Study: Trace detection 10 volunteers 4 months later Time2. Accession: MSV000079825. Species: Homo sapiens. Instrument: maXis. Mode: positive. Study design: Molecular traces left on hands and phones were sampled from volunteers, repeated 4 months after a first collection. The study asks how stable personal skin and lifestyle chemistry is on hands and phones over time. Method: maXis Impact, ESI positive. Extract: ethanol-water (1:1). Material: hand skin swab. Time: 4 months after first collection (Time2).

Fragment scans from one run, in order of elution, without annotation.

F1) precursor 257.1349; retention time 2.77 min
97.066	71
108.058	51
127.101	56
131.067	51
139.069	66
149.099	48
151.115	51
164.110	51
165.093	52
166.087	63
171.991	51
173.131	50
178.087	64
183.072	46
183.110	50
186.062	52
195.106	47
197.072	51
197.113	51
228.099	57
233.052	109
235.105	57
239.069	51
239.119	51
241.111	63
249.078	49
249.172	54
257.135	999

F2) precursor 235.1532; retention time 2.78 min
83.087	347
97.102	357
100.087	260
119.080	260
123.037	270
125.095	668
126.095	275
135.084	275
143.104	846
144.106	270
157.071	290
167.068	331
174.066	280
193.099	311
194.071	280
205.057	408
208.135	301
209.058	382
211.039	290
213.048	341
215.092	280
217.076	290
217.110	290
217.140	999
218.138	331
219.102	352
223.095	301
227.104	285

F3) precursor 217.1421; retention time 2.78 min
89.059	284
94.069	279
95.082	335
97.101	269
108.092	274
110.932	320
113.036	294
119.082	345
120.046	340
122.043	355
124.046	330
125.096	497
135.078	294
137.061	517
137.095	289
147.990	294
150.028	304
157.064	284
165.047	299
173.079	999
174.094	385
177.120	299
187.041	320
187.079	725
189.088	335
196.077	325
213.039	274
217.145	756

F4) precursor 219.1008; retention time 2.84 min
102.134	83
131.083	78
137.059	183
142.030	88
143.111	106
155.100	89
157.062	119
159.084	106
172.096	85
174.070	231
175.077	100
179.076	106
183.099	92
183.128	94
189.095	171
190.095	86
191.077	80
191.106	89
195.079	112
197.119	80
198.042	106
201.044	97
201.107	152
201.149	89
208.069	103
209.121	92
217.084	99
219.101	999

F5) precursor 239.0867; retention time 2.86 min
97.028	120
109.102	148
120.079	150
122.063	118
142.070	118
151.010	120
163.031	135
163.079	116
163.105	128
169.044	122
179.068	107
180.143	111
189.063	122
192.102	113
193.116	124
195.101	124
203.076	120
217.084	113
220.106	135
221.115	109
221.227	122
227.061	137
229.087	120
229.111	137
229.813	152
232.968	111
237.034	113
239.089	999

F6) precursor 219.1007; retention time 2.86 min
98.983	209
125.052	213
125.986	235
129.065	348
137.058	217
141.071	195
144.039	274
145.058	295
150.065	230
155.070	217
157.124	204
158.076	209
159.033	217
159.073	230
169.065	365
173.129	213
174.069	443
175.040	213
177.098	200
183.096	291
188.066	243
189.088	482
201.091	621
201.114	213
203.101	230
207.106	278
208.089	308
219.102	999

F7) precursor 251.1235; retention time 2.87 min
105.069	90
121.095	95
132.028	87
139.109	83
153.089	80
156.058	109
164.051	85
169.047	82
175.114	112
186.065	109
204.109	85
207.034	88
209.090	104
209.121	96
214.090	101
218.071	98
226.051	88
227.040	164
232.075	82
232.108	87
233.104	80
234.023	87
240.087	87
242.098	111
245.096	117
247.088	85
249.113	82
251.126	999

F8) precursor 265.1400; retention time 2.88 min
89.059	122
93.072	99
99.042	156
119.082	102
127.040	100
127.081	111
139.108	113
141.092	120
151.071	100
156.994	100
159.073	120
163.079	104
172.046	102
191.103	109
199.079	126
204.088	108
216.091	100
218.141	115
219.107	108
223.054	111
223.149	113
224.060	115
243.089	140
246.107	135
249.111	947
254.075	330
260.990	104
265.142	999

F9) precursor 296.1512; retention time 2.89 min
80.055	195
93.034	143
95.086	139
99.040	134
132.958	143
137.060	125
147.127	155
151.040	130
153.086	132
165.075	125
177.106	150
183.108	172
190.956	166
192.003	177
199.089	141
211.071	224
219.139	195
225.098	130
233.077	128
235.175	128
241.109	134
245.006	155
245.062	130
253.086	141
258.079	181
275.170	157
292.084	155
296.151	999

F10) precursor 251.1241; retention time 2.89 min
79.023	112
95.084	103
103.080	116
117.102	114
136.051	109
153.089	109
155.050	109
174.091	100
175.114	112
178.026	129
178.076	125
179.069	100
198.062	101
201.061	92
204.092	98
205.174	129
206.070	123
214.112	107
221.123	94
223.093	94
226.090	105
229.093	132
230.097	92
232.088	94
235.084	100
235.104	100
243.019	147
251.126	999

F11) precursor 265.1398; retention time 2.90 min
99.044	101
107.084	124
111.044	83
135.082	75
158.078	87
159.080	125
160.120	72
161.095	79
170.039	83
176.045	87
176.088	89
177.058	72
187.078	84
190.066	146
192.113	74
193.049	103
204.084	90
207.083	112
211.011	90
222.065	79
223.145	79
233.053	110
236.043	76
244.103	90
247.053	78
249.112	579
253.077	100
265.141	999

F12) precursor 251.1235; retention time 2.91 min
86.096	201
98.975	228
105.069	217
111.073	213
115.077	201
117.093	228
119.050	213
119.089	298
121.034	232
145.128	201
146.060	228
147.057	236
147.084	221
155.055	263
177.017	213
184.124	287
188.079	201
189.055	244
189.093	356
201.095	407
206.099	240
213.083	306
219.095	205
227.988	318
228.096	225
229.026	232
230.000	236
251.125	999

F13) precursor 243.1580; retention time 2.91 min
95.047	613
97.024	326
101.064	315
107.084	513
119.089	375
123.072	304
125.096	706
127.993	331
134.101	320
135.078	304
138.952	370
143.107	806
149.094	315
162.133	309
172.091	403
179.104	568
183.105	999
196.044	337
197.046	331
207.100	513
207.135	359
217.944	309
218.059	337
222.059	348
225.108	723
225.154	618
241.087	326
243.155	718

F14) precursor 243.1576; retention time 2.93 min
81.067	435
85.065	435
93.064	480
97.103	450
99.046	435
107.083	396
123.047	503
125.100	610
133.061	564
151.108	396
154.090	404
161.093	519
165.113	541
169.052	496
179.105	488
180.105	450
182.150	999
183.100	694
195.117	427
199.176	862
207.103	717
215.092	572
217.143	435
225.112	496
225.148	519
226.147	442
231.060	427
233.080	587

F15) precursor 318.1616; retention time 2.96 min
89.059	131
102.066	83
133.086	86
141.054	78
146.094	83
151.040	138
151.077	129
155.097	120
169.119	81
177.055	256
177.110	84
178.123	87
184.107	118
194.073	78
200.974	94
221.084	90
235.025	79
243.158	82
269.100	78
273.118	139
273.166	91
277.220	82
283.157	133
285.119	81
296.091	81
296.211	96
305.103	114
318.165	999

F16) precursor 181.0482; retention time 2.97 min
97.066	41
98.064	47
108.092	51
109.097	50
110.036	61
113.963	50
121.038	45
121.062	51
122.103	53
123.081	44
137.053	53
138.036	40
139.037	45
142.061	48
142.966	53
151.022	54
151.048	45
153.057	152
155.102	42
159.071	62
159.965	84
160.055	57
160.071	61
166.092	46
169.057	49
170.060	61
171.076	56
181.050	999

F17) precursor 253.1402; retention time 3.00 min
93.074	72
95.087	73
97.066	60
98.068	48
111.044	52
121.065	59
126.098	54
157.021	53
162.965	44
167.042	49
169.083	57
177.087	64
177.127	60
181.090	55
207.095	65
207.133	59
209.069	48
217.093	60
217.119	44
231.042	59
232.087	67
234.105	60
235.094	45
235.134	63
239.153	48
242.092	68
244.119	60
253.141	999

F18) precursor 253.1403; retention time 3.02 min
85.105	59
107.088	55
109.062	62
111.079	50
113.060	54
125.060	51
146.992	49
153.128	58
159.086	71
162.044	69
167.065	70
190.129	51
191.066	62
195.095	65
203.075	72
207.134	66
208.100	65
212.093	66
217.152	62
229.985	53
230.961	62
231.070	66
234.099	68
235.093	51
236.134	57
242.814	55
244.125	65
253.142	999

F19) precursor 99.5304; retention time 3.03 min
79.018	999
88.018	711
97.026	908

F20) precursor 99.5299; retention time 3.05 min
79.029	694
90.525	999
97.022	513

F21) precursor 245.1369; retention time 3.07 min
83.087	44
97.100	123
109.103	43
125.095	262
126.096	66
135.084	41
144.021	55
146.019	46
147.084	36
156.085	36
161.029	50
162.075	44
171.040	85
171.101	221
173.040	58
184.036	74
189.111	157
192.124	38
198.052	127
200.050	76
208.121	55
214.083	60
226.144	55
227.093	261
227.127	184
228.090	48
229.087	310
245.138	999

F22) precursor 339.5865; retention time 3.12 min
83.089	632
114.095	601
144.979	601
149.062	601
149.091	571
160.086	693
163.056	601
173.084	683
185.018	653
192.019	755
192.077	591
201.039	663
216.100	581
229.056	601
231.082	693
239.061	836
268.095	601
269.122	642
273.064	601
277.101	642
285.116	693
295.061	683
302.222	642
318.118	724
321.169	999
325.219	622
331.103	663
337.668	581

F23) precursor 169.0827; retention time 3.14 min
93.072	182
95.051	195
95.088	253
109.065	222
110.054	240
122.103	240
125.152	44
126.975	293
127.025	266
127.043	266
127.108	142
127.982	173
129.049	298
135.117	178
136.018	231
139.034	284
149.065	271
150.109	58
151.071	195
154.058	413
157.017	160
157.051	235
159.046	302
159.063	302
169.080	999

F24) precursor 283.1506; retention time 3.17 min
99.045	357
123.043	274
125.058	219
137.096	340
138.092	177
139.069	163
143.085	201
145.051	194
164.922	177
183.072	180
183.098	624
191.077	191
193.124	225
207.023	232
207.088	191
207.113	225
209.120	208
211.097	225
237.120	205
238.139	201
247.128	187
253.134	194
263.084	184
263.132	205
265.190	184
268.176	229
274.134	194
283.153	999

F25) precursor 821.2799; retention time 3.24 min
223.152	31
303.085	48
331.101	47
341.026	31
476.131	31
483.108	35
630.174	79
633.181	999
634.183	305
635.183	115
636.174	32
667.174	31
668.861	30

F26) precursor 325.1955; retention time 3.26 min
127.108	88
150.070	103
153.091	88
173.121	97
177.055	88
182.050	94
183.080	95
191.105	88
199.060	91
203.022	105
204.092	103
207.066	95
215.070	88
231.863	91
244.069	119
247.175	114
258.090	102
263.163	158
285.274	89
286.109	89
288.213	88
289.106	95
291.072	89
304.676	95
309.105	92
323.148	149
323.181	172
325.199	999

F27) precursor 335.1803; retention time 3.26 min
105.071	216
109.106	171
120.083	177
132.106	161
137.056	192
169.099	207
179.148	222
203.141	158
207.071	161
211.057	228
219.148	207
227.067	192
237.019	198
249.144	168
251.131	168
263.129	198
284.158	161
290.814	189
296.125	207
301.163	198
302.180	201
312.117	216
316.209	174
316.977	216
325.129	231
327.178	244
333.170	311
335.185	999

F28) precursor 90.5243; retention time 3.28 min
78.776	270
79.017	999
79.395	50
81.536	480
88.022	719
88.061	400

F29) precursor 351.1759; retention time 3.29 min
107.047	146
158.995	101
167.107	73
177.060	76
188.104	86
210.084	78
221.052	82
229.120	83
234.123	76
238.243	80
251.074	76
251.158	73
258.081	117
264.102	75
267.086	82
277.101	112
291.088	86
293.091	73
305.133	98
310.073	78
310.162	78
315.191	199
321.101	78
333.203	76
335.220	112
341.118	120
349.163	126
351.178	999

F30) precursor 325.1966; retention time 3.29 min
95.049	115
122.059	139
125.092	127
126.093	131
149.062	117
158.990	125
163.041	117
171.032	125
177.124	127
181.051	352
183.104	141
198.129	117
213.074	117
222.071	155
233.050	121
238.142	129
242.052	141
259.087	129
279.145	123
283.105	129
291.100	129
291.198	119
302.083	159
307.155	129
309.116	175
313.071	133
323.184	451
325.200	999

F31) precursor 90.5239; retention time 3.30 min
78.974	532
79.017	999
81.520	369
88.022	467

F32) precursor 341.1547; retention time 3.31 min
86.059	151
97.026	151
111.081	154
133.088	164
137.082	154
147.110	186
150.075	156
155.069	156
157.083	159
162.064	154
163.071	162
165.096	172
166.094	151
181.048	773
205.120	151
206.136	172
237.037	156
237.178	170
258.040	156
262.184	154
267.086	159
293.931	162
299.085	162
322.093	175
325.172	229
328.104	170
339.179	382
341.158	999

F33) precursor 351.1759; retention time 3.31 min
107.043	118
109.023	111
124.985	102
136.049	98
203.064	161
205.077	97
207.137	103
227.067	103
235.106	132
237.105	153
247.060	142
257.139	100
259.083	103
263.003	118
267.089	316
268.173	100
269.083	110
287.109	98
293.176	165
298.084	103
309.101	97
315.085	116
333.132	110
333.179	98
335.128	103
349.161	244
349.194	178
351.178	999

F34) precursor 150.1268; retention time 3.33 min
82.080	38
89.920	23
105.032	56
106.038	32
107.074	22
118.012	27
118.974	24
123.079	27
126.975	28
131.994	32
132.009	52
133.825	22
134.098	23
135.107	50
136.039	9
150.127	999

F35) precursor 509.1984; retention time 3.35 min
90.978	60
151.039	69
181.049	999
182.050	127
184.070	62
199.061	153
201.013	61
207.075	60
211.919	61
218.097	61
233.081	115
294.142	73
297.164	204
298.167	70
308.108	64
325.093	76
329.092	71
335.080	61
343.101	239
344.102	62
349.230	67
359.676	60
366.152	61
417.264	63
444.254	76
507.253	76
507.278	66
507.689	70

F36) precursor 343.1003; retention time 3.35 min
111.077	194
137.057	768
151.075	245
152.036	185
154.164	254
163.077	899
171.150	191
174.073	194
179.111	197
179.860	217
181.051	999
182.053	248
195.067	223
212.102	191
215.034	197
217.111	194
224.060	197
228.130	188
291.194	188
307.219	243
313.087	188
325.096	188
327.097	217
327.162	320
334.072	197
341.149	237
341.196	283
341.252	285

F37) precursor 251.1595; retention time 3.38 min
107.086	63
109.064	46
121.104	78
137.132	56
165.068	75
167.071	54
169.171	56
176.061	50
177.090	49
183.065	55
189.030	79
191.063	69
192.099	51
193.151	55
196.042	53
197.012	49
205.117	93
219.059	51
222.098	57
229.110	92
230.118	62
234.117	68
235.120	81
236.098	62
238.105	79
241.105	63
248.115	58
251.162	999

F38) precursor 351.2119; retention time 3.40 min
102.064	42
136.074	38
181.046	47
195.065	40
195.098	46
207.071	39
211.086	39
232.021	38
236.098	46
241.081	42
249.078	40
284.210	38
293.106	55
293.170	74
295.153	51
307.144	38
310.085	46
321.099	48
323.130	40
328.086	47
332.237	54
333.195	59
341.108	40
341.158	45
346.024	41
349.162	57
349.190	136
351.215	999

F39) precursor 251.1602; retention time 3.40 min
97.101	125
110.029	108
111.044	123
111.104	143
123.006	108
131.005	130
135.011	94
141.088	97
169.068	169
182.114	112
182.152	99
187.071	127
196.039	119
199.088	147
205.077	103
211.063	143
213.068	125
217.105	132
218.118	145
229.071	158
229.101	160
230.095	132
235.251	143
237.096	132
241.087	99
246.072	125
249.143	105
251.161	999

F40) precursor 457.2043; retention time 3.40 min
107.084	300
109.145	101
121.095	86
122.105	80
123.043	124
127.040	202
133.099	797
135.080	180
137.095	635
151.039	89
163.077	80
173.130	173
191.142	999
192.146	121
209.155	376
231.049	80
233.076	204
243.090	126
307.183	78
319.039	96
337.172	86
353.105	94
413.276	84
421.190	117
422.182	104
454.347	81
455.232	101
455.282	97

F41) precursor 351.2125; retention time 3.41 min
123.037	54
129.056	76
146.105	56
147.083	57
163.075	53
166.120	56
179.060	65
181.045	57
204.143	52
208.109	61
209.988	54
217.043	58
224.143	52
242.092	60
251.119	72
257.104	63
281.170	90
293.182	66
297.171	54
311.131	56
323.119	52
328.071	52
333.203	104
341.110	52
341.695	70
349.164	146
349.179	170
351.213	999

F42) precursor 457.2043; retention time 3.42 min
89.057	120
97.064	175
107.088	153
133.101	999
134.105	175
137.097	584
149.133	182
177.049	120
191.142	940
191.173	146
192.149	146
195.108	122
209.151	496
210.160	249
213.047	273
239.144	122
247.137	127
251.162	125
257.112	123
264.105	123
271.105	175
273.147	151
293.041	151
349.145	127
350.183	131
356.133	138
437.239	133
454.232	138

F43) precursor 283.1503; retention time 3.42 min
76.039	65
107.088	81
121.030	77
129.054	89
143.104	78
165.088	76
167.006	69
167.083	70
175.090	88
181.082	70
195.034	76
201.092	82
205.091	73
207.077	76
223.088	67
223.130	69
224.127	70
225.136	64
247.128	64
250.056	90
252.062	72
261.075	69
264.135	65
271.173	83
275.071	87
276.143	65
276.152	78
283.150	999

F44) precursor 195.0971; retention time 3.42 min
95.049	178
95.084	156
101.061	142
123.037	229
123.077	193
127.027	171
130.999	156
132.053	124
136.986	207
142.070	211
143.104	131
165.034	193
176.077	229
179.012	138
180.076	258
181.058	178
185.083	247
186.815	109
187.223	58
195.095	999

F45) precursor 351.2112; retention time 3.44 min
113.058	30
122.065	31
135.043	33
143.107	33
162.059	28
167.063	28
186.073	28
187.065	43
192.085	30
193.121	36
235.092	151
251.099	31
259.046	31
263.100	28
270.033	35
277.102	32
277.148	29
287.183	30
293.134	58
300.066	30
323.072	28
326.135	31
332.654	29
333.202	74
341.104	43
349.165	134
349.198	87
351.214	999

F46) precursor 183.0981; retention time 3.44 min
97.968	177
97.995	215
99.082	168
107.088	202
119.091	190
122.107	180
123.043	209
125.057	215
125.991	174
138.106	231
143.965	161
146.079	177
147.035	212
147.117	218
150.048	205
155.005	152
155.040	164
155.072	177
158.068	218
159.076	183
160.054	338
165.055	183
165.096	171
169.062	231
171.071	202
172.062	158
181.063	221
183.098	999

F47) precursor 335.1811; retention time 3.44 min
104.070	62
108.087	62
131.083	61
138.069	64
141.092	78
145.092	73
160.976	67
167.072	206
181.044	62
183.066	57
185.045	63
188.076	62
209.049	78
243.140	68
247.086	65
254.107	78
263.094	61
264.921	89
277.136	66
289.056	62
294.105	63
300.953	65
307.120	58
315.084	55
319.184	57
325.032	73
333.165	157
335.182	999

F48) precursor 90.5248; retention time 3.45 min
79.015	412
79.518	432
81.516	493
88.022	999
90.525	446

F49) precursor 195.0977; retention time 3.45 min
81.069	333
93.070	305
99.062	294
101.023	305
101.873	300
131.083	289
143.994	289
149.091	289
150.089	272
151.069	266
152.046	278
153.962	300
157.024	183
158.938	44
159.078	72
159.128	366
162.065	316
163.066	405
164.065	572
169.049	172
174.078	283
177.084	244
185.029	300
185.064	355
186.051	250
190.983	311
195.095	999

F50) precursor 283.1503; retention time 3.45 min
85.100	224
95.084	212
99.050	306
101.057	212
107.086	224
111.840	201
121.065	216
127.038	201
130.066	198
135.082	201
136.046	235
164.069	198
165.050	220
173.131	224
181.114	257
182.112	205
188.046	276
194.085	257
205.154	205
209.078	272
225.035	235
233.068	201
233.095	212
237.148	205
239.132	205
265.144	310
271.082	220
283.155	999

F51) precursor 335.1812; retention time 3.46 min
109.060	57
137.057	140
159.066	59
167.071	346
168.067	59
175.111	60
186.065	64
191.107	60
219.131	59
221.117	58
225.077	57
232.864	64
248.146	59
256.113	62
256.138	59
269.070	61
286.324	62
301.177	57
307.168	58
308.111	91
315.091	61
316.124	59
317.166	84
318.208	62
319.128	59
327.170	72
333.163	138
335.182	999
